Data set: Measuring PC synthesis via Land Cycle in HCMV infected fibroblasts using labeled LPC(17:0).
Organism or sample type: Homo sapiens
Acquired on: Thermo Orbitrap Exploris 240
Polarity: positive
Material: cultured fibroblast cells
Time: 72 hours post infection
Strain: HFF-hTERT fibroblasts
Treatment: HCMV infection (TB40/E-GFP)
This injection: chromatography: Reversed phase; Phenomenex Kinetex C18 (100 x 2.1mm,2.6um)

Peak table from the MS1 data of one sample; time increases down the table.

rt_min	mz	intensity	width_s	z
11.53	758.680	9.7e4	6	1
11.53	916.832	9.6e4	10	1
11.53	730.649	9.1e4	4	1
11.53	1025.957	6.8e4	9	-
11.53	517.220	4.8e4	76	-
11.53	412.188	4.5e4	61	-
11.54	1498.409	3.1e5	4	1
11.54	278.245	1.6e5	231	-
11.54	888.800	7.9e4	8	1
11.54	704.515	6.4e4	45	-
11.54	379.131	5.4e4	21	-
11.55	930.847	4.2e5	9	1
11.55	892.831	1.9e5	7	1
11.55	813.694	5.5e4	7	1
11.55	563.413	4.7e4	12	-
11.55	1005.866	4.2e4	6	-
11.55	867.682	4.2e4	9	-
11.57	808.738	2.4e5	8	1
11.57	851.709	1.6e5	12	1
11.57	920.769	1.1e5	9	1
11.58	420.345	4.1e4	105	-
11.60	680.634	7.2e4	3	-
11.60	1004.863	5.6e4	7	-
11.60	925.724	4.1e4	3	-
11.61	638.587	2.0e5	4	1
11.61	664.603	1.8e5	6	1
11.61	659.516	8.4e4	4	1
11.61	708.665	8.2e4	3	-
11.61	970.785	6.7e4	6	1
11.61	335.279	6.0e4	44	-
11.61	665.569	4.4e4	23	-
11.62	669.558	2.3e5	7	1
11.62	748.696	1.5e5	8	1
11.62	685.531	4.5e4	3	-
11.64	839.708	7.6e4	7	-
11.64	1072.309	4.7e4	4	-
11.65	678.363	4.2e4	89	-
11.66	834.753	2.6e5	8	1
11.66	209.201	5.4e4	30	-
11.68	914.816	5.1e5	6	1
